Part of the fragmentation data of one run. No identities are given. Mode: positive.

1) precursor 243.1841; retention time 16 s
104.1061[100];243.1844[12];185.9613[5];105.1109[4];203.0512[4];106.9471[3]

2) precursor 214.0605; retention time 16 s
214.0614[100];104.1063[11];96.9254[8];126.0502[5];154.0593[5];80.9464[5];154.0411[5];173.0456[5];172.0532[4];196.0410[4]

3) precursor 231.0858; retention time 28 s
231.0857[100];147.1137[17];86.0957[15];116.0695[15];207.0245[13];130.0844[10];132.0966[10];213.0910[9];137.0486[9];158.0879[9];203.0213[9];189.0129[8];204.0226[8];74.9499[8];175.1315[8];196.0612[8];128.0951[8];156.0497[8]

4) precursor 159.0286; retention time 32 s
159.0298[100];141.9611[14];143.1186[12];130.0857[11];112.0749[8];144.1185[8];132.0914[7];106.9860[7];99.0414[7];113.9863[5];100.9933[4];84.0801[4];104.0701[4];97.9675[4];142.0873[4]

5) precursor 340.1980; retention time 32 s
132.1018[100];86.0943[28];159.0348[12];311.1899[9];130.9995[7];154.0517[6];155.0327[6];211.0485[5];166.0507[5];258.1281[5];290.0179[5];102.0569[4];119.0484[4];152.0815[4];321.0815[4];322.1559[4];120.0814[4];159.1133[4]

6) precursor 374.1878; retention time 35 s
166.0872[100];132.1017[71];120.0780[39];86.0945[29];127.0499[20];182.0818[17];337.2651[16];260.1962[14];244.0776[13];121.1026[13];190.0637[12];247.1325[12];341.0924[11];130.0861[11];136.0154[11];213.0966[11];371.9702[11];107.0910[10]

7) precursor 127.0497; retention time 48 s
127.0483[100];98.9722[12];112.0806[8];79.0130[8];84.9587[8];117.0835[7];110.0289[7];124.0325[6];110.9755[5];110.0714[4]

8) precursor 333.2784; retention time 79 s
166.0860[100];120.0802[78];331.2617[62];333.2812[62];287.2383[11];167.0912[8];274.0596[8];331.2263[8];228.1412[8];276.1247[8];331.1810[8];242.1569[7];281.1459[7];314.1889[7];117.0718[7];131.0556[7];201.0853[7];308.8184[7]

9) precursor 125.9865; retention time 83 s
84.9587[100];102.9703[30];125.9887[7];114.0286[7];102.9489[5]

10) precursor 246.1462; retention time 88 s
246.1480[100];171.1158[87];141.1012[62];129.1024[60];132.1020[59];118.0849[56];200.1445[55];229.1208[54];86.0942[52];175.1119[52];88.0371[48];189.1250[48];158.0943[47];143.1198[46];121.0708[45];212.0964[41];167.0801[38];84.0791[37]

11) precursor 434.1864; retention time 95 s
432.2098[100];169.0993[81];323.1627[77];392.1815[64];432.2459[63];432.2975[51];217.1614[48];204.0881[46];272.1163[46];201.1255[43];368.2281[41];432.0989[41];189.1282[39];266.0953[38];86.0961[37];144.0661[37];217.0820[37];219.1366[37]

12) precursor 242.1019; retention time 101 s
242.1003[100];86.0970[16];129.1040[16];114.0687[15];115.0852[13];225.1149[12];84.0452[12];136.0757[12];197.1266[9];187.1095[9];175.1186[8];225.1573[8];195.0808[7];158.0210[6];156.0776[6];213.1523[6];84.0789[6];95.0851[5]

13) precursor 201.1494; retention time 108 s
86.0956[100];201.1492[77];175.1201[37];112.0930[9];132.1009[8];199.1797[7];130.0910[7];146.0618[7];158.0927[7];188.0734[6];156.1189[6];87.0965[5];116.0739[5];110.0740[4];129.1054[4];114.9883[4];120.0796[3];185.0768[3]

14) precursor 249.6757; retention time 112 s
199.1818[100];86.0951[93];248.1158[58];175.1199[56];227.1756[24];200.1843[15];231.0781[13];228.1789[9];230.1403[8];185.0677[8];129.1008[7];213.1113[7];137.0640[6];87.1002[6];110.0713[6];195.1161[6];120.0826[6];233.1037[6]

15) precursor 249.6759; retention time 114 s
86.0955[100];199.1812[89];227.1767[38];175.1205[37];200.1852[14];158.0925[7];248.1027[6];228.1794[6];87.0995[5];116.0709[5];176.1277[3];233.0877[3];115.0876[3];248.1440[3];130.0985[3];110.0727[3];113.0719[2];237.1369[2]

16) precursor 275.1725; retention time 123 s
215.1396[100];85.0384[87];275.1704[57];129.1013[28];86.0976[16];205.0967[12];114.0640[11];197.1305[11];99.0548[10];120.0796[10];216.1447[9];130.0844[9];157.0977[9];86.0418[8];84.0782[8];136.0759[7];258.1231[7];215.0979[7]

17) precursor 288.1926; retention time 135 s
129.1034[100];157.0978[90];288.1896[56];143.1182[52];171.1137[47];132.1028[41];86.0953[38];189.1277[22];118.0844[20];229.0981[15];183.0910[14];242.1788[13];156.0814[11];116.0700[11];271.1653[10];130.1069[9];215.1372[9];137.0616[9]

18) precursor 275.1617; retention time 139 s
275.1633[100];175.1193[33];86.0966[31];196.1370[30];105.0729[29];84.0787[25];179.1100[24];273.1906[23];141.0911[22];133.1020[22];214.1431[21];257.1549[21];256.1906[21];116.0711[20];257.0923[20];197.0803[18];205.0991[18];272.1717[18]

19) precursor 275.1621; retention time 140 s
275.1585[100];116.0706[27];193.0887[26];228.1645[25];110.1002[24];89.0329[20];161.0964[19];215.1253[18];257.1552[18];136.0759[17];196.1317[17];226.1599[17];86.0948[17];132.1025[16];119.0468[16];170.0990[16];173.1292[16];97.0380[15]

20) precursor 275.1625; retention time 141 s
275.1624[100];86.0955[19];196.1333[14];257.1461[13];239.1464[10];107.0865[10];110.0704[10];214.1450[10];157.0818[9];136.0446[8];202.1229[8];210.0883[8];129.0982[8];239.1097[8];105.0683[8];215.0939[8];136.0752[8];229.1268[7]

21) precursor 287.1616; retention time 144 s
287.1644[100];86.0948[50];175.1152[19];85.0386[16];116.0672[16];235.1317[16];244.1687[15];84.0786[15];185.1673[15];129.1013[14];110.0691[13];176.0950[13];147.1164[13];269.1591[13];280.1514[12];215.1391[11];272.1765[11];233.1192[10]

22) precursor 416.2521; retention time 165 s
416.2501[100];86.0956[96];215.1426[32];116.0691[30];189.0854[30];199.1850[28];407.2499[27];175.1199[26];161.0926[25];127.0862[25];155.0833[22];120.0799[21];414.1669[21];401.2829[19];414.2326[19];288.1999[17];227.1688[14];300.1218[14]

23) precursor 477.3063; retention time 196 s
227.1769[100];477.3066[96];199.1820[70];86.0952[60];340.2574[43];364.2227[31];284.1252[31];228.1809[21];397.2106[19];155.0817[14];341.2620[11];475.2650[10];200.1805[9];369.2133[8];129.1010[8];215.1389[8];364.7235[7];218.1523[7]

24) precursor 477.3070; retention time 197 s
227.1769[100];477.3063[87];199.1822[51];86.0950[43];340.2601[39];284.1253[27];364.2208[25];228.1790[14];155.0823[14];397.2096[13];369.2152[9];307.6812[8];200.1845[8];285.1290[6];129.1030[5];130.0872[5];87.0990[5];256.1296[5]

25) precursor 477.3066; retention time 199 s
227.1770[100];477.3058[65];199.1817[61];86.0953[49];340.2611[31];364.2232[30];284.1238[29];228.1806[15];155.0809[13];397.2091[12];475.2842[9];200.1846[9];364.7224[8];285.1281[8];369.2165[7];263.1365[7];307.6855[7];256.1295[7]

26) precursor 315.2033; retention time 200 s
255.1737[100];237.1619[88];168.1386[46];315.2000[37];194.1555[29];86.0976[23];300.1975[20];212.1642[16];186.1544[15];299.1971[12];254.1908[10];133.1002[9];143.0900[9];267.1702[8];313.1200[8];313.1633[8];229.1520[8];125.0967[8]

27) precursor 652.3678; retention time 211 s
652.3643[100];333.1825[30];495.7690[29];86.0960[26];227.1022[23];213.1618[22];650.8502[22];185.1693[21];145.0630[20];650.3649[18];392.1970[17];136.0754[17];649.3254[17];181.1005[16];215.1117[16];643.3489[16];164.0301[16];364.1880[14]

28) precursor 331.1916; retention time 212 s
236.1286[100];295.1700[95];313.1824[77];267.1773[71];181.0970[66];285.1893[65];164.1097[64];86.0971[56];221.1332[56];116.0702[52];297.1908[52];249.1656[49];143.0890[48];145.1039[47];219.1191[46];194.1148[42];133.1017[40];314.1480[39]

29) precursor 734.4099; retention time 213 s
734.4085[100];173.1299[67];732.3885[39];120.0818[37];136.0763[28];173.0952[27];129.1028[27];86.0950[26];731.3718[23];201.1294[22];333.1834[21];159.1148[21];221.0971[20];424.1849[20];731.4167[20];197.1261[20];174.1347[18];284.1648[18]

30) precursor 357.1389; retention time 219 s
275.1656[100];229.1608[45];276.1679[16];86.0947[10];171.1184[9];153.0931[9];230.1609[9];211.1495[8];123.0811[8];131.0861[8];165.0680[8];351.0850[7];326.6819[7];355.1661[7];95.0805[7];247.1341[6];139.1172[6];269.1039[6]

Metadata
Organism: Mus musculus
Acquired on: maXis
Sample: time: 6 months; treatment: high-fat diet; extract: ethanol-water (9:1); genotype: Cd8a knockout; method: reverse phase C18, ESI positive, maXis Impact HD; material: feces; health: NASH, obesity, CD8KO; antibiotics: none; strain: C57Bl/6
Dataset: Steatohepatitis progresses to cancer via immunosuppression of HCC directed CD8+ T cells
